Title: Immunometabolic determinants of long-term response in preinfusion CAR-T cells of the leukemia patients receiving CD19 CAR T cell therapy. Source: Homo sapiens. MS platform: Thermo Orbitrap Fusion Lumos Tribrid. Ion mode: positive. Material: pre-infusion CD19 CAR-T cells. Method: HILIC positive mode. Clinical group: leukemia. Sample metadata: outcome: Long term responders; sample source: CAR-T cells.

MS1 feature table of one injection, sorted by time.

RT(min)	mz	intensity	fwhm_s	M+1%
9.59	74.0964	7.5e5	3	-
9.60	405.0096	1.6e5	4	-
9.62	218.9843	2.1e5	36	-
9.62	180.9785	1.1e5	11	-
9.65	124.0523	8.4e5	15	-
9.65	123.0553	7.0e5	11	-
9.65	90.0913	5.5e5	3	-
9.65	83.0603	5.1e5	7	-
9.65	96.0443	4.7e5	5	-
9.65	113.0709	3.8e5	5	-
9.65	104.0705	3.6e5	3	-
9.65	95.0603	3.2e5	6	-
9.68	99.0552	4.0e5	5	-
9.68	98.0746	1.7e5	4	-
9.68	98.0757	1.1e5	4	-
9.68	118.0862	1.5e6	13	-
9.68	74.0964	7.1e5	4	-
9.68	85.0760	3.3e5	33	-
9.69	199.0012	1.5e6	67	7
9.69	140.0018	7.5e5	45	6
9.69	259.9571	5.8e5	16	14
9.69	181.0286	5.2e5	38	11
9.69	157.9746	3.0e5	73	-
9.69	158.0125	2.7e5	38	-
9.69	357.9340	2.6e5	5	-
9.69	281.9390	2.0e5	8	-
9.69	414.8845	1.8e5	5	-
9.69	200.0231	1.7e5	39	-
9.69	316.9075	1.2e5	8	-
9.69	379.9160	1.2e5	9	-
9.69	247.0041	1.1e5	15	-
9.69	205.0041	1.1e5	16	-
9.72	74.0964	8.0e5	7	-
9.72	197.1034	3.5e5	4	-
9.72	97.0760	3.5e5	44	-
9.72	179.0928	2.7e5	4	-
9.72	196.1192	2.1e5	4	-
9.72	163.0978	1.6e5	4	-
9.72	112.0869	1.3e5	23	-
9.73	104.0706	3.5e5	5	-
